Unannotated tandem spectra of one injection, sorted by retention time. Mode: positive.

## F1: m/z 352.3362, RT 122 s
mass/charge	height
127.086	39
141.102	18
163.035	20
169.135	23
184.067	22
211.970	32
217.082	18
221.215	18
221.957	19
226.047	18
226.930	17
228.201	26
229.046	18
231.058	18
238.957	18
239.967	68
242.844	17
243.042	16
245.888	16
248.984	27
249.963	100
253.947	39
257.931	21
257.966	19
262.981	40
266.954	16
267.075	19
267.964	28
278.761	16
285.084	18
291.882	18
291.920	16
295.165	20
296.945	21
299.944	18
308.948	21

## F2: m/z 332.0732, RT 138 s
mass/charge	height
143.117	3
151.093	3
180.034	3
181.043	3
197.096	3
246.857	4
250.958	6
253.875	3
259.841	3
262.985	7
264.970	3
266.873	3
267.963	19
272.874	6
278.967	8
280.968	5
282.952	4
283.042	4
287.928	8
289.070	4
289.993	4
291.985	26
293.984	4
295.008	4
296.001	5
298.899	3
300.871	5
309.998	7
311.312	6
312.047	5
314.063	100
315.066	27
316.067	4
328.334	4
329.324	6
332.074	7

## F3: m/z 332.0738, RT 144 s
mass/charge	height
138.906	21
172.854	23
181.041	22
182.877	28
183.150	20
184.070	23
193.958	100
196.855	21
201.047	24
202.082	33
205.959	38
210.985	21
211.970	20
221.957	31
224.855	26
224.941	24
225.120	27
231.977	23
232.962	21
233.975	23
236.945	30
239.967	39
241.062	21
249.964	53
250.961	45
254.864	29
260.959	33
268.971	60
276.950	20
278.969	55
279.959	21
283.909	21
292.059	21
294.001	36
296.047	28
314.062	46

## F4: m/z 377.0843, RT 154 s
mass/charge	height
123.037	1
151.033	12
152.035	2
153.048	1
179.028	71
180.032	7
181.044	19
182.045	2
195.023	3
197.039	100
198.042	11
257.075	2
283.056	1
285.073	2
313.067	1
341.062	1

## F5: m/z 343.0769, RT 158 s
mass/charge	height
133.078	10
165.049	25
179.029	14
181.044	20
183.092	9
190.118	11
191.029	10
197.056	10
227.964	11
235.046	11
236.954	11
241.964	11
252.995	10
260.204	12
263.018	10
270.943	10
273.073	33
276.083	10
276.975	10
282.276	13
284.293	15
295.114	14
297.074	12
297.197	10
299.946	14
306.005	10
308.032	10
309.090	10
315.085	33
316.088	21
317.952	10
324.925	10
325.287	52
329.263	18
341.284	16
343.077	100

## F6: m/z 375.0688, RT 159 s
mass/charge	height
151.033	1
179.027	6
181.044	17
182.048	1
195.023	2
197.039	100
198.042	10
199.045	1
303.085	1
313.066	1
329.063	1
331.079	6
341.062	1
357.058	1
359.074	8
360.076	3

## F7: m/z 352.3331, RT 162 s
mass/charge	height
113.072	25
121.059	23
137.054	27
139.032	45
159.073	28
169.958	28
177.045	25
179.028	27
180.034	41
181.030	22
193.962	42
197.792	30
206.841	23
211.183	23
213.044	28
221.182	23
221.955	47
222.958	32
239.967	76
248.956	50
249.962	100
262.954	23
262.985	22
263.087	26
263.855	24
264.937	41
271.087	26
276.055	23
276.939	26
277.958	27
278.897	26
281.265	29
282.987	30
283.057	33
283.875	27
297.934	23

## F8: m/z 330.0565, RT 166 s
mass/charge	height
157.134	6
179.030	6
225.120	5
234.988	7
246.860	7
249.954	5
254.865	5
263.087	6
264.873	6
267.965	5
268.971	13
272.877	8
277.957	9
278.969	19
279.967	11
281.098	14
281.943	7
284.050	7
285.277	9
285.930	18
287.928	14
288.981	5
289.974	7
289.990	7
290.977	25
291.987	60
292.987	8
293.988	10
303.939	6
308.987	8
310.016	5
312.049	39
312.311	7
313.050	5
314.061	5
330.058	100

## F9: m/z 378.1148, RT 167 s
mass/charge	height
151.032	18
152.037	1
153.047	1
163.033	1
167.029	1
179.028	72
180.033	6
181.043	21
182.048	2
195.023	5
197.039	100
198.042	9
201.861	1
257.077	3
267.059	1
285.073	2
295.055	1
311.052	1

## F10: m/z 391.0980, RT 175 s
mass/charge	height
149.018	87
154.943	12
163.032	14
169.043	11
179.028	100
181.044	21
187.068	10
195.025	12
196.060	10
197.038	40
211.052	17
225.049	10
226.992	11
227.064	15
227.829	10
229.081	13
241.082	17
242.892	11
243.061	17
257.041	18
257.077	13
259.082	11
262.973	10
266.985	10
267.059	16
283.058	17
285.074	30
287.057	11
301.143	14
303.082	19
304.084	12
309.077	11
313.066	19
315.071	11
330.072	14
357.051	11

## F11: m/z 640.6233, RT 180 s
mass/charge	height
119.029	16
133.044	36
134.044	16
135.023	23
149.039	18
157.136	18
197.038	21
199.184	17
209.006	18
218.191	14
251.270	14
283.279	21
291.123	18
307.849	14
308.115	13
309.295	23
311.310	100
312.312	20
313.291	20
318.788	13
325.125	17
329.318	29
330.321	28
386.844	14
411.994	13
427.980	21
428.984	27
430.002	15
473.807	15
483.913	18
529.045	15
562.015	20
568.227	15
605.426	40
606.422	14
607.427	27

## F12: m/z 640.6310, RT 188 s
mass/charge	height
119.026	42
129.103	48
133.044	100
134.046	30
137.128	31
139.032	25
144.116	27
167.117	24
171.149	28
178.995	51
187.143	36
213.192	30
255.245	40
259.239	26
265.033	24
281.263	24
295.275	25
305.014	25
309.292	43
311.308	90
312.315	61
313.285	25
329.319	72
371.313	63
388.856	23
401.044	26
412.987	25
413.997	29
421.975	24
433.970	24
438.745	24
460.001	26
486.896	25
486.959	29
502.885	26
605.426	57

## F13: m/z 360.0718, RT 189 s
mass/charge	height
165.050	3
179.027	6
180.037	4
181.044	100
182.046	9
183.048	2
193.046	1
194.045	1
197.039	23
198.043	2
257.075	1
275.053	4
285.070	3
303.083	4
304.993	1
313.067	8
314.070	1
315.834	1
325.287	2
331.078	16
332.082	5
333.084	2
341.064	9
342.065	2
343.074	1
360.076	7

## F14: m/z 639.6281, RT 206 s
mass/charge	height
119.028	77
133.042	44
135.036	23
143.118	46
146.074	26
149.046	21
157.134	44
181.186	37
213.003	21
213.198	39
221.072	22
225.199	29
231.207	22
243.839	22
259.237	39
287.272	21
311.309	100
312.311	69
325.123	23
329.320	82
330.325	40
331.325	37
370.867	23
371.315	22
373.060	24
383.151	21
394.816	30
406.323	35
411.982	52
414.500	29
442.494	28
469.972	22
504.939	24
509.318	28
605.424	38
606.418	33

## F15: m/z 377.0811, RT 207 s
mass/charge	height
134.031	1
151.033	16
152.035	1
153.048	3
179.028	67
180.033	13
181.044	22
182.046	2
195.023	5
196.026	2
197.039	100
198.044	5
199.044	2
211.070	2
239.066	2
240.067	1
255.060	1
257.079	4
258.077	1
259.056	1
267.064	1
271.054	1
275.053	1
283.057	1
285.070	3
286.074	2
295.059	1
313.069	3
314.071	1
316.056	1

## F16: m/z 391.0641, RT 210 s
mass/charge	height
147.061	17
149.017	86
151.089	21
179.028	59
180.035	32
181.042	38
195.025	23
197.039	100
206.191	16
211.056	61
233.160	18
265.805	15
283.054	21
284.859	15
291.082	17
293.893	15
303.085	32
309.938	23
311.164	20
313.066	23
315.899	16
325.952	21
329.176	19
331.079	33
336.063	20
339.185	23
342.853	21
345.803	15
350.967	18
371.225	17
374.098	18
374.830	21
375.069	32
375.228	17
376.257	18
377.090	24

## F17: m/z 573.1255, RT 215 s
mass/charge	height
136.047	41
180.035	100
181.042	45
214.102	33
234.960	32
235.022	32
239.126	32
250.958	33
262.856	39
266.960	33
301.066	33
314.951	36
316.997	33
328.774	34
329.059	59
330.080	37
340.014	37
344.083	33
375.069	58
394.998	36
401.918	35
406.006	37
429.995	62
431.001	33
446.819	33
478.915	39
480.830	41
481.039	35
485.924	32
486.932	45
493.119	51
511.913	33
519.043	45
519.756	36
523.255	33
524.747	42

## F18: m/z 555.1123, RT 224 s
mass/charge	height
151.032	15
179.028	41
180.035	14
181.045	39
197.039	100
219.020	11
225.056	8
239.065	9
244.835	9
267.922	9
272.939	8
276.057	8
277.810	8
281.046	8
294.872	8
302.071	10
315.044	10
324.936	8
331.077	12
341.065	28
342.071	8
357.059	10
359.073	34
359.107	8
359.850	12
361.080	9
375.066	10
394.962	10
411.984	11
417.863	8
451.945	10
466.908	8
469.472	8
481.943	8
487.163	10
555.107	12

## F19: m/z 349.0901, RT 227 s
mass/charge	height
125.126	37
127.088	33
137.101	35
145.093	33
149.971	33
152.075	45
155.079	39
156.032	37
181.044	75
189.050	41
192.068	33
202.991	32
203.065	64
203.980	34
228.913	34
230.978	36
231.060	50
236.944	55
236.981	74
243.057	45
244.071	36
247.055	38
249.962	100
250.961	35
251.026	31
261.069	47
262.984	87
264.978	38
269.032	33
270.971	33
274.970	46
281.934	35
293.981	37
303.080	33
327.301	33
347.089	34

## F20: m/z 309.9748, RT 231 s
mass/charge	height
121.099	52
160.963	32
164.867	100
166.865	35
168.861	29
170.966	34
172.020	32
177.942	41
180.034	37
187.108	50
188.979	37
190.996	33
193.115	58
194.083	42
194.964	32
205.958	37
206.870	38
212.009	30
213.078	40
215.870	33
224.971	37
225.023	48
228.197	55
232.846	38
233.965	35
235.862	32
237.874	49
247.199	38
247.977	44
249.072	35
254.941	31
255.024	52
260.955	69
271.092	35
282.977	37
296.061	32

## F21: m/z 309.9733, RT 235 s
mass/charge	height
119.041	45
141.951	40
155.099	38
166.897	40
183.062	38
189.086	38
191.064	43
203.138	43
205.103	72
208.130	43
214.102	45
219.200	38
228.202	39
232.887	79
233.965	54
239.140	43
251.093	47
254.867	100
255.867	39
263.144	46
263.949	38
264.092	46
267.952	40
268.972	40
269.866	44
273.034	67
273.977	87
275.050	50
275.084	49
276.931	38
280.892	54
285.016	38
286.909	52
293.169	39
306.005	43
307.078	61

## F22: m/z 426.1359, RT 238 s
mass/charge	height
138.047	23
178.971	18
179.961	18
181.043	82
181.080	18
182.046	19
195.023	24
210.102	23
219.062	38
234.965	24
238.959	21
243.041	18
247.056	47
257.078	23
259.803	18
271.057	75
275.088	43
295.054	18
295.194	20
297.068	21
299.053	29
303.083	100
305.097	22
307.076	25
327.997	23
331.023	20
331.076	33
333.810	18
345.009	22
354.810	23
355.997	28
359.070	29
364.108	29
383.990	34
391.098	23
411.982	19

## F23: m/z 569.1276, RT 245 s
mass/charge	height
179.028	100
180.032	28
181.044	83
182.048	7
184.996	7
196.034	13
197.039	48
234.982	7
241.065	10
246.983	9
256.065	8
285.069	14
300.971	7
301.065	19
302.067	7
311.051	12
325.024	9
328.949	8
335.788	7
339.046	10
348.936	9
352.944	9
353.004	8
357.057	27
359.074	8
368.895	8
375.069	13
377.085	10
384.984	8
393.073	9
395.985	8
429.989	11
442.823	7
451.055	7
468.274	7
482.942	7

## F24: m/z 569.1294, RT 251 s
mass/charge	height
153.047	6
168.970	8
179.027	100
180.035	39
181.044	98
182.047	23
197.038	17
218.991	9
227.140	7
257.075	9
272.878	6
303.087	11
313.066	12
340.022	11
341.061	10
343.073	6
343.743	7
357.055	29
358.061	7
359.077	13
375.069	10
382.142	7
385.007	7
393.084	9
395.002	7
395.883	7
399.010	8
400.433	7
407.002	7
408.758	7
452.930	8
458.841	7
476.047	6
497.922	7
534.969	6
537.120	7

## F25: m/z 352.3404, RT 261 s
mass/charge	height
119.041	34
127.037	34
130.974	30
139.031	56
143.117	40
158.137	44
164.041	31
167.064	63
175.031	51
179.029	58
181.042	51
193.833	31
195.023	40
200.007	44
201.052	35
204.074	38
213.049	57
215.065	96
216.039	32
217.080	51
219.059	72
221.074	54
230.051	69
231.060	100
231.846	35
243.058	66
245.075	73
245.859	30
247.056	84
247.969	46
249.074	65
257.042	34
271.056	49
273.069	36
296.058	30
313.052	31

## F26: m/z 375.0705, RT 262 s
mass/charge	height
123.037	2
151.033	17
152.036	2
163.032	1
177.048	3
179.028	100
180.034	11
181.043	30
183.057	2
187.069	2
192.037	2
194.050	4
195.023	20
195.060	11
196.024	4
197.039	99
198.043	7
211.068	2
239.067	2
241.082	2
243.061	2
255.058	3
257.076	7
261.069	2
267.061	3
269.076	2
275.050	2
284.865	2
285.070	5
303.083	3
312.062	2
313.068	9
329.059	2
330.068	2
336.863	2
357.056	2

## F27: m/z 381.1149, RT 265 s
mass/charge	height
151.032	2
169.044	5
170.048	2
179.028	9
181.045	9
182.047	11
197.039	100
198.042	11
199.045	9
201.069	3
217.080	3
245.077	4
247.060	3
256.063	3
257.074	3
263.053	3
275.051	5
285.071	4
289.065	12
301.069	3
303.079	5
307.077	5
307.130	2
317.062	12
317.099	5
318.065	3
319.081	3
319.118	3
331.079	9
342.069	4
349.088	4
359.072	17
360.077	9
377.082	7
378.083	3
381.117	2

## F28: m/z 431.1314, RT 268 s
mass/charge	height
180.035	12
181.045	11
214.171	6
231.059	6
233.957	7
257.078	19
259.057	7
269.087	8
271.099	8
272.061	12
274.080	22
275.088	9
285.072	100
286.073	15
289.102	9
299.087	32
300.088	6
301.065	8
302.018	6
302.074	38
303.082	48
304.088	9
315.084	26
317.098	28
318.101	11
325.099	7
327.085	11
343.115	17
345.091	10
353.100	14
358.008	11
371.109	61
372.112	24
383.989	8
386.008	6
392.423	6

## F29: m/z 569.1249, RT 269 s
mass/charge	height
151.035	3
153.048	6
163.032	4
179.028	100
180.034	17
181.043	71
182.047	5
197.038	7
207.023	3
211.055	11
232.170	3
233.074	3
257.077	3
293.047	3
301.068	4
313.064	3
321.036	3
325.056	3
330.071	3
331.078	6
332.083	3
339.000	4
339.045	3
341.060	3
357.052	4
358.058	3
359.074	7
360.079	3
361.052	3
375.068	4
388.021	3
392.997	3
414.003	7
415.006	4
453.119	3
467.926	4

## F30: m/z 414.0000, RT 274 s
mass/charge	height
181.045	36
191.944	13
206.993	14
209.991	16
224.977	14
233.959	34
234.964	74
235.980	15
250.960	12
251.968	23
252.975	63
253.981	15
261.962	35
262.971	75
263.972	18
264.983	19
265.947	58
266.955	31
269.976	24
285.014	15
300.004	21
302.020	49
312.004	36
330.016	18
340.001	46
358.012	66
359.019	51
367.996	33
369.004	26
370.002	16
386.005	70
387.014	49
395.992	23
396.995	23
411.987	16
413.999	100

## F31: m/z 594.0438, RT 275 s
mass/charge	height
181.043	14
183.141	2
199.068	3
230.901	4
235.089	3
260.985	3
264.974	3
266.969	2
297.150	2
357.065	3
359.019	7
369.001	5
384.202	2
385.018	6
386.006	9
387.013	23
388.018	4
388.051	2
389.014	13
390.014	3
391.009	4
410.013	4
412.001	7
413.008	13
414.001	88
415.008	100
416.011	27
417.011	34
418.008	5
419.010	8
420.010	2
451.005	2
465.918	2
469.961	3
488.036	2
578.268	2

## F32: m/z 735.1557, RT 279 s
mass/charge	height
149.018	2
165.049	2
179.027	44
180.034	7
181.044	100
181.069	2
182.047	9
193.043	4
197.040	8
198.043	4
238.067	1
287.087	2
298.969	2
303.092	2
314.078	2
329.063	3
331.079	21
332.081	6
341.061	3
357.058	17
358.060	6
359.073	13
360.079	4
369.056	9
399.068	2
412.992	2
414.003	2
415.009	2
462.937	1
465.120	2
537.104	5
538.108	3
558.134	2
567.153	2
574.124	2
718.150	2

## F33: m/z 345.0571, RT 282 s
mass/charge	height
137.016	6
163.033	5
164.039	14
165.048	100
166.051	6
178.055	4
179.029	5
180.036	14
181.043	22
192.956	6
204.928	4
205.045	5
209.039	6
223.053	6
227.065	7
245.074	9
247.055	7
247.090	7
249.035	6
253.084	5
255.061	8
256.926	5
257.073	6
258.092	6
259.090	5
260.060	5
269.037	8
271.057	8
272.061	7
273.073	5
276.893	7
281.078	6
282.985	5
292.980	5
299.087	5
309.072	10

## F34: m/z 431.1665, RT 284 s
mass/charge	height
181.043	12
220.101	8
253.081	8
256.068	15
257.076	8
269.077	12
272.065	14
274.079	9
285.072	63
286.075	10
287.088	8
299.089	18
302.075	36
303.082	21
304.084	9
315.083	26
317.098	20
325.103	12
327.082	24
327.998	8
338.110	12
339.119	32
341.128	9
343.114	40
344.117	8
345.091	8
356.120	16
365.062	8
371.110	43
372.111	13
381.128	8
399.141	55
400.141	16
401.158	23
414.000	8
431.168	100

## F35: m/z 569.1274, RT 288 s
mass/charge	height
151.033	6
153.051	2
165.048	6
179.028	100
180.033	14
181.043	58
182.046	3
191.025	3
193.045	4
197.038	3
209.039	2
211.056	7
212.058	4
237.052	2
283.055	3
285.076	3
301.067	6
303.082	4
313.067	5
315.074	2
329.063	5
330.067	2
331.076	9
332.080	2
343.040	2
343.075	3
357.059	9
359.070	4
361.090	2
369.061	3
375.066	5
393.079	3
398.009	2
410.003	2
451.927	2
480.956	5

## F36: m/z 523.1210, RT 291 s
mass/charge	height
165.049	38
177.048	6
179.028	100
181.044	59
189.987	5
197.037	11
209.006	9
237.000	5
245.038	6
249.035	30
253.012	8
255.062	9
265.084	6
267.062	7
275.087	28
276.088	8
296.061	7
297.071	5
312.043	6
313.068	7
315.083	12
317.093	6
318.099	5
325.064	13
327.081	9
329.060	7
331.038	5
343.076	12
344.080	6
406.859	6
410.974	5
411.980	6
425.078	7
444.128	5
503.258	6
523.115	5

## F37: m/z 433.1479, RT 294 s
mass/charge	height
181.043	17
211.069	12
227.068	15
241.083	15
243.062	11
251.063	16
256.070	11
257.075	38
269.076	39
270.080	12
272.063	23
273.071	23
274.077	13
285.072	57
286.078	100
287.086	38
288.089	16
295.091	14
301.067	11
302.074	26
303.078	21
315.085	23
317.096	15
323.089	17
327.084	11
329.098	14
331.079	10
337.102	9
341.100	27
343.114	17
355.115	17
359.109	71
360.114	11
371.108	15
373.124	12
383.110	10

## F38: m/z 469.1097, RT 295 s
mass/charge	height
181.043	15
245.077	6
249.034	100
250.037	20
267.045	6
269.078	4
285.071	7
286.079	4
287.087	6
297.073	3
329.096	3
347.109	3
349.104	3
359.088	5
377.100	10
378.103	4
379.117	3
383.109	3
387.082	11
390.069	3
405.095	47
406.098	13
407.111	3
415.079	5
418.065	3
423.107	12
424.112	4
425.120	9
433.089	56
433.145	4
434.094	16
435.095	3
451.101	31
452.103	9
453.104	3
469.111	28

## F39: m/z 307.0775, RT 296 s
mass/charge	height
149.053	7
153.048	12
161.054	6
164.867	6
173.056	6
177.048	32
178.051	10
181.044	100
182.049	10
187.033	7
187.067	11
189.047	6
189.086	17
191.063	9
199.071	7
201.049	9
203.029	20
204.076	6
205.043	36
206.048	7
207.096	6
213.051	5
218.048	7
219.025	6
219.061	17
223.055	34
244.061	5
245.077	9
247.056	81
249.034	91
250.037	10
263.086	20
264.088	11
265.066	17
273.073	7
303.082	6

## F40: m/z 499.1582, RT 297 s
mass/charge	height
181.044	8
217.080	2
235.056	2
245.076	2
249.034	3
269.078	2
273.072	2
289.066	3
290.070	2
303.084	5
357.108	3
361.102	2
375.121	7
378.106	3
379.116	3
393.130	22
394.133	7
397.123	3
403.117	3
406.102	14
407.106	4
414.002	3
421.126	59
422.130	15
423.132	3
435.141	2
437.117	3
438.129	5
439.136	100
440.139	27
441.141	4
445.121	2
463.135	3
464.139	2
481.148	12
482.149	3

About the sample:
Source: Aspergillus terreus
Acquired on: impact II
Extract: ethyl acetate
Medium: AF6
Strain: NIH2624
Method: impact II
Project: Aspergillus terreus NIH2624 in different media
